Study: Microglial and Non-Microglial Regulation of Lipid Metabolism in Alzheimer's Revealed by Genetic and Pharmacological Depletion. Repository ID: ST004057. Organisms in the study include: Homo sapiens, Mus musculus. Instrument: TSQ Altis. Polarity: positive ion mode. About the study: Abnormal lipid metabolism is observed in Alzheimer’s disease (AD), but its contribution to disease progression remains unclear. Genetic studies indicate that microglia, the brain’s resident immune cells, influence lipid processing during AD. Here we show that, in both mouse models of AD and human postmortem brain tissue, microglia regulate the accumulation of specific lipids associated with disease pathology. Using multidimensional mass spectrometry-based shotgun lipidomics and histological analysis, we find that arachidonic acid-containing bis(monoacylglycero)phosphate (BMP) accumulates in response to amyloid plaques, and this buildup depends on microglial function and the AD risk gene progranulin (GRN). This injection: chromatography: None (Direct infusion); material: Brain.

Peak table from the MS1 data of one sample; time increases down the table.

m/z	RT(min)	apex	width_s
800.7	6.73	3.5e5	6
914.7	6.73	3.5e5	14
901.9	6.73	3.0e5	16
604.4	6.73	2.9e5	12
907.7	6.73	2.5e5	3
925.8	6.73	2.3e5	6
976.1	6.74	3.2e5	6
862.2	6.74	3.1e5	9
941.0	6.74	2.9e5	6
963.5	6.75	3.5e5	30
608.0	6.75	3.5e5	10
846.8	6.75	3.2e5	8
771.0	6.77	3.6e5	13
650.5	6.77	3.6e5	15
902.7	6.77	3.3e5	18
899.1	6.77	3.3e5	28
726.8	6.77	3.2e5	22
972.7	6.77	2.9e5	16
935.0	6.77	2.0e5	6
879.8	6.78	3.6e5	4
724.8	6.78	3.5e5	14
661.7	6.78	3.4e5	46
666.9	6.78	3.4e5	34
814.9	6.78	3.3e5	9
924.8	6.78	3.2e5	27
966.1	6.78	3.0e5	6
997.8	6.78	2.7e5	9
731.5	6.79	3.2e5	4
972.0	6.79	2.8e5	7
801.2	6.81	3.8e5	24
672.6	6.81	3.5e5	9
710.7	6.81	3.5e5	32
645.4	6.81	3.5e5	23
756.0	6.81	3.4e5	10
852.9	6.81	3.4e5	5
871.1	6.81	3.3e5	10
669.8	6.81	3.2e5	7
630.0	6.81	3.0e5	6
685.9	6.81	2.0e5	9
700.7	6.82	3.7e5	15
721.8	6.82	3.2e5	8
993.8	6.82	3.2e5	7
660.1	6.82	3.1e5	11
745.1	6.82	2.6e5	9
990.2	6.83	3.6e5	7
884.9	6.83	3.5e5	13
723.7	6.83	3.4e5	12
859.5	6.83	3.3e5	9
891.1	6.83	3.2e5	10
778.8	6.83	3.1e5	6
955.8	6.83	2.9e5	29
927.4	6.85	3.6e5	26
932.4	6.85	3.4e5	5
856.9	6.85	3.3e5	6
847.7	6.86	3.6e5	5
849.2	6.86	3.5e5	6
854.1	6.86	3.3e5	8
610.8	6.87	3.5e5	6
903.9	6.87	3.2e5	8
908.0	6.87	3.0e5	8
602.1	6.87	2.8e5	6
716.9	6.87	2.7e5	16
744.0	6.87	2.7e5	4
926.0	6.89	3.0e5	4
715.0	6.89	3.0e5	7
951.8	6.93	2.8e5	9
623.6	6.94	2.9e5	6
